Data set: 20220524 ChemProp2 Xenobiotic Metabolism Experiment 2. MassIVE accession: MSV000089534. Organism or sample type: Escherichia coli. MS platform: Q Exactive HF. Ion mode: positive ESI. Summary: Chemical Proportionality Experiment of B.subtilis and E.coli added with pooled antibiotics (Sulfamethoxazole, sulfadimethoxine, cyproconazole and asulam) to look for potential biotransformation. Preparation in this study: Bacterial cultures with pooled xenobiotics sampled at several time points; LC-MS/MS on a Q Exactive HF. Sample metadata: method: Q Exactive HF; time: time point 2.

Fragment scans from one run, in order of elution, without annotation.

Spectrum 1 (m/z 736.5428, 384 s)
dominant [above 60% of base peak]: m/z 74.097
major [25-60%]: m/z 217.862
minor [5-25%]: m/z 57.071 / 226.951 / 303.327 / 439.200 / 495.265 / 497.448 / 551.329
trace [below 5%]: m/z 221.272

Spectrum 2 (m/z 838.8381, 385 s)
dominant [above 60% of base peak]: m/z 90.977 / 226.951
major [25-60%]: m/z 158.964 / 217.846
minor [5-25%]: m/z 303.340 / 362.927 / 430.906
trace [below 5%]: m/z 84.024 / 239.893

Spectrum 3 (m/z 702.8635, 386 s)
dominant [above 60% of base peak]: m/z 90.977 / 158.964 / 226.951
minor [5-25%]: m/z 220.203 / 362.925
trace [below 5%]: m/z 76.962 / 89.060 / 146.996 / 165.921 / 226.972 / 294.938 / 303.339

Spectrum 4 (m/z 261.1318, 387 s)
dominant [above 60% of base peak]: m/z 261.130
minor [5-25%]: m/z 70.066 / 136.075 / 219.786 / 219.813
trace [below 5%]: m/z 79.026 / 98.060 / 99.904 / 120.071 / 173.893

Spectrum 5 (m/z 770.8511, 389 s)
dominant [above 60% of base peak]: m/z 226.951
major [25-60%]: m/z 90.977 / 158.964
minor [5-25%]: m/z 362.926
trace [below 5%]: m/z 76.934 / 226.926 / 444.238 / 507.338 / 714.359

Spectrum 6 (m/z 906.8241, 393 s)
dominant [above 60% of base peak]: m/z 226.951
major [25-60%]: m/z 90.977 / 158.964
minor [5-25%]: m/z 224.918 / 294.937 / 362.926 / 430.914
trace [below 5%]: m/z 224.939 / 336.930

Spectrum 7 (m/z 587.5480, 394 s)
dominant [above 60% of base peak]: m/z 587.546
minor [5-25%]: m/z 57.953 / 221.217 / 221.243 / 301.295

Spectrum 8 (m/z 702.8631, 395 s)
dominant [above 60% of base peak]: m/z 90.977 / 158.964 / 226.951
trace [below 5%]: m/z 89.060 / 224.927 / 226.973 / 294.938 / 362.924 / 626.928

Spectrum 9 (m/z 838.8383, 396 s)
dominant [above 60% of base peak]: m/z 226.951
major [25-60%]: m/z 90.977 / 158.964
minor [5-25%]: m/z 224.916 / 362.926
trace [below 5%]: m/z 177.007 / 280.751 / 294.940 / 345.355 / 355.828 / 430.912 / 697.486 / 711.578

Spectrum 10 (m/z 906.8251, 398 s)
dominant [above 60% of base peak]: m/z 226.951
major [25-60%]: m/z 90.977 / 158.964
minor [5-25%]: m/z 221.110 / 294.938 / 362.925 / 532.198 / 767.452 / 850.722
trace [below 5%]: m/z 179.865 / 430.912

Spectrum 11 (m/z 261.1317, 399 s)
dominant [above 60% of base peak]: m/z 261.130
minor [5-25%]: m/z 70.066 / 107.049 / 136.076
trace [below 5%]: m/z 78.004 / 98.060 / 153.051

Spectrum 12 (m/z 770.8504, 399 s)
dominant [above 60% of base peak]: m/z 226.951
major [25-60%]: m/z 90.977 / 158.964
minor [5-25%]: m/z 362.926
trace [below 5%]: m/z 95.863 / 109.969 / 303.323 / 467.302 / 510.268 / 535.701 / 579.633

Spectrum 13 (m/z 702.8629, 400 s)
dominant [above 60% of base peak]: m/z 90.977 / 226.951
major [25-60%]: m/z 158.964
minor [5-25%]: m/z 224.920 / 362.927
trace [below 5%]: m/z 51.940 / 294.939 / 430.911 / 453.338

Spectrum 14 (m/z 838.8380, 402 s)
dominant [above 60% of base peak]: m/z 226.951
major [25-60%]: m/z 90.977 / 158.964
minor [5-25%]: m/z 303.306 / 303.345 / 362.926 / 430.912
trace [below 5%]: m/z 75.110 / 82.924 / 164.972 / 237.096 / 294.938 / 475.219 / 749.336

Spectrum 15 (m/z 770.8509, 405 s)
dominant [above 60% of base peak]: m/z 90.977 / 158.964 / 226.951
minor [5-25%]: m/z 362.926
trace [below 5%]: m/z 99.979 / 115.117 / 294.936 / 367.355 / 586.720

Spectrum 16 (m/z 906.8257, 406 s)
dominant [above 60% of base peak]: m/z 226.952
major [25-60%]: m/z 90.977 / 158.964
minor [5-25%]: m/z 294.940 / 362.926 / 430.914
trace [below 5%]: m/z 150.937 / 512.626

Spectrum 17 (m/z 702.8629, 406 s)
dominant [above 60% of base peak]: m/z 90.977 / 158.964 / 226.951
minor [5-25%]: m/z 362.925
trace [below 5%]: m/z 84.025 / 294.938 / 303.317 / 303.349 / 385.201

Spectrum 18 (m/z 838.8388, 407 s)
dominant [above 60% of base peak]: m/z 226.951
major [25-60%]: m/z 90.977 / 158.964
minor [5-25%]: m/z 224.914 / 294.938 / 362.925
trace [below 5%]: m/z 88.910 / 121.944 / 145.984 / 286.211 / 430.913

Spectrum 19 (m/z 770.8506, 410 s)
dominant [above 60% of base peak]: m/z 158.964 / 226.951
major [25-60%]: m/z 90.977
minor [5-25%]: m/z 222.041 / 362.925
trace [below 5%]: m/z 74.097 / 120.084 / 226.973 / 303.321 / 347.101 / 422.659 / 542.986

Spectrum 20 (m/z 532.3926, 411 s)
dominant [above 60% of base peak]: m/z 74.097
minor [5-25%]: m/z 57.071 / 303.327 / 532.388
trace [below 5%]: m/z 161.863

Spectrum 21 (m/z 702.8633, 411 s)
dominant [above 60% of base peak]: m/z 90.977 / 158.964 / 226.951
minor [5-25%]: m/z 303.334
trace [below 5%]: m/z 70.067 / 89.060 / 138.102 / 362.927 / 390.409

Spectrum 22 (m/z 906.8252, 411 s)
dominant [above 60% of base peak]: m/z 226.951
major [25-60%]: m/z 90.977 / 158.964
minor [5-25%]: m/z 224.930 / 226.926 / 362.926 / 430.916
trace [below 5%]: m/z 96.948 / 146.898 / 247.030

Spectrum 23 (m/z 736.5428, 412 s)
dominant [above 60% of base peak]: m/z 74.097
minor [5-25%]: m/z 57.071 / 303.313 / 303.352 / 439.201 / 495.263
trace [below 5%]: m/z 90.977 / 135.003 / 247.937 / 327.075 / 383.137 / 587.640 / 607.387 / 681.109

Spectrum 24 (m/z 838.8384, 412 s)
dominant [above 60% of base peak]: m/z 226.951
major [25-60%]: m/z 90.977 / 158.964
minor [5-25%]: m/z 224.912 / 362.926 / 430.915
trace [below 5%]: m/z 85.081 / 101.891 / 294.940 / 303.309 / 339.909

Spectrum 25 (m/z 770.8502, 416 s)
dominant [above 60% of base peak]: m/z 90.977 / 226.951
major [25-60%]: m/z 158.964
minor [5-25%]: m/z 303.342 / 362.927
trace [below 5%]: m/z 261.204 / 294.938 / 303.307 / 501.102

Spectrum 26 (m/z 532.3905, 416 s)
dominant [above 60% of base peak]: m/z 74.097
minor [5-25%]: m/z 57.071 / 136.084 / 416.469 / 474.245 / 480.761 / 530.683 / 532.388
trace [below 5%]: m/z 55.006

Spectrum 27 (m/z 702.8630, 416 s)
dominant [above 60% of base peak]: m/z 90.977 / 158.964 / 226.951
minor [5-25%]: m/z 221.101 / 362.925
trace [below 5%]: m/z 89.060 / 160.863 / 215.814 / 266.294 / 294.940 / 590.757 / 614.200 / 645.655 / 680.469

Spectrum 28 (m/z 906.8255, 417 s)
dominant [above 60% of base peak]: m/z 226.951
major [25-60%]: m/z 90.977 / 158.964
minor [5-25%]: m/z 362.926
trace [below 5%]: m/z 74.097 / 167.863 / 177.909 / 430.913 / 495.583

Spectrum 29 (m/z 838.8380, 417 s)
dominant [above 60% of base peak]: m/z 226.951
major [25-60%]: m/z 90.977 / 158.964
minor [5-25%]: m/z 219.123 / 362.925 / 430.911
trace [below 5%]: m/z 96.977 / 294.939 / 303.305 / 303.342 / 550.808 / 584.911

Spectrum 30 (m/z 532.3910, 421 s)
dominant [above 60% of base peak]: m/z 74.097
major [25-60%]: m/z 532.393
minor [5-25%]: m/z 57.070 / 90.977 / 224.912 / 445.091

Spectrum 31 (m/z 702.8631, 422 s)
dominant [above 60% of base peak]: m/z 90.977 / 226.951
major [25-60%]: m/z 158.964
minor [5-25%]: m/z 219.063
trace [below 5%]: m/z 89.060 / 219.038 / 231.158 / 294.938 / 362.926

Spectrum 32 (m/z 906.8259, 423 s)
dominant [above 60% of base peak]: m/z 226.951
major [25-60%]: m/z 90.977 / 158.964
minor [5-25%]: m/z 221.224 / 226.926 / 362.927 / 430.912
trace [below 5%]: m/z 294.939 / 513.486 / 573.403

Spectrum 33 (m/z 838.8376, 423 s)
dominant [above 60% of base peak]: m/z 226.951
major [25-60%]: m/z 90.977 / 158.964
minor [5-25%]: m/z 221.094 / 221.121 / 362.926 / 430.911
trace [below 5%]: m/z 64.919 / 96.107 / 189.012 / 272.701 / 294.938 / 473.819 / 586.169

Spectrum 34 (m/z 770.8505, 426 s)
dominant [above 60% of base peak]: m/z 90.977 / 226.951
major [25-60%]: m/z 158.964
minor [5-25%]: m/z 362.926
trace [below 5%]: m/z 89.904 / 123.988 / 185.857 / 226.972 / 294.939 / 303.328 / 519.753 / 579.466

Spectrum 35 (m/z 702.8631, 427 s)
dominant [above 60% of base peak]: m/z 90.977 / 226.951
major [25-60%]: m/z 158.964
trace [below 5%]: m/z 76.022 / 189.905 / 226.972 / 294.939 / 303.340 / 362.926

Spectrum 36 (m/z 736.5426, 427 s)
dominant [above 60% of base peak]: m/z 74.097
minor [5-25%]: m/z 57.071 / 219.065 / 439.198 / 495.265
trace [below 5%]: m/z 64.978 / 131.056 / 146.933 / 219.039 / 226.949 / 304.124 / 383.138 / 551.328 / 607.386

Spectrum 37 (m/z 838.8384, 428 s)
dominant [above 60% of base peak]: m/z 226.951
major [25-60%]: m/z 90.977 / 158.964
minor [5-25%]: m/z 224.919 / 294.938 / 362.926 / 430.911
trace [below 5%]: m/z 58.986 / 226.973 / 258.926 / 343.873

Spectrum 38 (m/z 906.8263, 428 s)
dominant [above 60% of base peak]: m/z 226.951
major [25-60%]: m/z 90.977 / 158.964
minor [5-25%]: m/z 221.103 / 226.926 / 362.927 / 430.912
trace [below 5%]: m/z 87.090 / 189.144 / 206.062 / 218.993 / 294.937 / 380.755 / 631.277

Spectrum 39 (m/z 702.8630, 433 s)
dominant [above 60% of base peak]: m/z 90.977 / 158.964 / 226.951
minor [5-25%]: m/z 362.926
trace [below 5%]: m/z 89.061 / 294.940 / 303.315 / 303.350

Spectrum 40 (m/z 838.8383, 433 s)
dominant [above 60% of base peak]: m/z 226.951
major [25-60%]: m/z 90.977 / 158.964
minor [5-25%]: m/z 294.939 / 362.927 / 430.913
trace [below 5%]: m/z 83.927 / 298.027 / 594.157 / 715.900

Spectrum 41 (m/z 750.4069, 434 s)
dominant [above 60% of base peak]: m/z 709.381
minor [5-25%]: m/z 80.948 / 90.977 / 158.964 / 216.922 / 224.924 / 226.952 / 693.348 / 709.250 / 750.403
trace [below 5%]: m/z 149.019 / 224.904 / 379.857 / 471.152

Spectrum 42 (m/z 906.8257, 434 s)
dominant [above 60% of base peak]: m/z 226.951
major [25-60%]: m/z 90.977 / 158.964
minor [5-25%]: m/z 221.098 / 294.939 / 362.927 / 430.910
trace [below 5%]: m/z 87.913 / 163.999 / 237.078 / 313.372 / 433.051 / 510.663

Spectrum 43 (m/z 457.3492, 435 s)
dominant [above 60% of base peak]: m/z 457.352
minor [5-25%]: m/z 87.987 / 103.927 / 184.888 / 290.189 / 303.305 / 303.345 / 416.323

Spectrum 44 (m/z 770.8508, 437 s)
dominant [above 60% of base peak]: m/z 90.977 / 158.964 / 226.951
minor [5-25%]: m/z 362.927
trace [below 5%]: m/z 226.973 / 294.938 / 367.332 / 379.073 / 430.909 / 552.662 / 688.466 / 739.672

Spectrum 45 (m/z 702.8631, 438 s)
dominant [above 60% of base peak]: m/z 90.977 / 226.951
major [25-60%]: m/z 158.964
minor [5-25%]: m/z 362.923
trace [below 5%]: m/z 52.064 / 161.076 / 226.973 / 294.939 / 648.781 / 695.385

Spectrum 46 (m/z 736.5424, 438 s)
dominant [above 60% of base peak]: m/z 74.097
minor [5-25%]: m/z 57.071 / 219.203 / 439.202 / 495.263 / 551.327
trace [below 5%]: m/z 90.977 / 140.109 / 158.963 / 383.139 / 607.387

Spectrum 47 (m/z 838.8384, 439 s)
dominant [above 60% of base peak]: m/z 226.952
major [25-60%]: m/z 90.977 / 158.964
minor [5-25%]: m/z 219.048 / 294.940 / 362.927
trace [below 5%]: m/z 226.973 / 430.915 / 515.164 / 597.220

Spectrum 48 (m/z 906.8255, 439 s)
dominant [above 60% of base peak]: m/z 226.951
major [25-60%]: m/z 90.977 / 158.964
minor [5-25%]: m/z 221.104 / 294.938 / 362.927 / 430.911
trace [below 5%]: m/z 75.106 / 111.081 / 185.066 / 226.974 / 413.775 / 604.075 / 797.663

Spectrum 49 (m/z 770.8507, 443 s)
dominant [above 60% of base peak]: m/z 226.951
major [25-60%]: m/z 90.977 / 158.964
minor [5-25%]: m/z 362.926
trace [below 5%]: m/z 165.804 / 226.988 / 294.939 / 302.185 / 303.333 / 420.691 / 430.913 / 678.112

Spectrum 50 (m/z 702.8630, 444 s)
dominant [above 60% of base peak]: m/z 90.977 / 158.964 / 226.951
trace [below 5%]: m/z 62.008 / 294.938 / 303.317 / 362.925

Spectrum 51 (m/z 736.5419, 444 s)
dominant [above 60% of base peak]: m/z 74.097
minor [5-25%]: m/z 57.071 / 439.200 / 495.266 / 551.327
trace [below 5%]: m/z 90.977 / 91.037 / 158.964 / 203.769 / 226.951 / 303.326 / 383.139 / 474.169 / 575.074

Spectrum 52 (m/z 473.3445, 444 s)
dominant [above 60% of base peak]: m/z 218.050 / 473.345
minor [5-25%]: m/z 132.987 / 303.328 / 317.952 / 416.103

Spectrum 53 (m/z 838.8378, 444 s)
dominant [above 60% of base peak]: m/z 226.951
major [25-60%]: m/z 90.977 / 158.964
minor [5-25%]: m/z 219.042 / 294.937 / 362.926
trace [below 5%]: m/z 89.916 / 303.326 / 430.909 / 694.288

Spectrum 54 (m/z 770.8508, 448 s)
dominant [above 60% of base peak]: m/z 226.951
major [25-60%]: m/z 90.977 / 158.964
minor [5-25%]: m/z 362.927
trace [below 5%]: m/z 76.949 / 104.107 / 221.219 / 294.938 / 430.911 / 580.955

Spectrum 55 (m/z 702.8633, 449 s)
dominant [above 60% of base peak]: m/z 90.977 / 158.964 / 226.951
minor [5-25%]: m/z 362.926
trace [below 5%]: m/z 112.132 / 210.763 / 226.974 / 226.988 / 294.938 / 303.337

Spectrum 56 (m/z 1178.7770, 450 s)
dominant [above 60% of base peak]: m/z 226.951
major [25-60%]: m/z 158.964 / 362.926 / 430.912
minor [5-25%]: m/z 90.977 / 224.923 / 294.939 / 498.905
trace [below 5%]: m/z 353.353 / 667.018 / 784.658

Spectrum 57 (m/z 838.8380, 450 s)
dominant [above 60% of base peak]: m/z 226.951
major [25-60%]: m/z 90.977 / 158.964
minor [5-25%]: m/z 219.037 / 294.939 / 362.925
trace [below 5%]: m/z 99.064 / 219.063 / 226.972 / 268.155 / 430.914 / 435.667 / 639.586 / 663.037

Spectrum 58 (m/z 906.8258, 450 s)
dominant [above 60% of base peak]: m/z 226.951
major [25-60%]: m/z 90.977 / 158.964
minor [5-25%]: m/z 362.926 / 430.913
trace [below 5%]: m/z 143.093 / 226.973 / 294.939 / 303.319 / 456.055 / 475.296 / 480.851 / 722.156

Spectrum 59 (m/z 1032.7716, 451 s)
dominant [above 60% of base peak]: m/z 226.951
major [25-60%]: m/z 90.977 / 158.964 / 216.923 / 218.040 / 352.900
minor [5-25%]: m/z 80.948 / 95.092 / 218.067 / 243.112 / 362.923 / 420.882 / 424.118 / 430.913

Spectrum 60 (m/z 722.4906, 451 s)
dominant [above 60% of base peak]: m/z 74.097
minor [5-25%]: m/z 57.070 / 217.999 / 218.026 / 303.322 / 427.403
trace [below 5%]: m/z 96.950 / 133.839 / 283.329 / 403.104 / 454.494 / 581.933
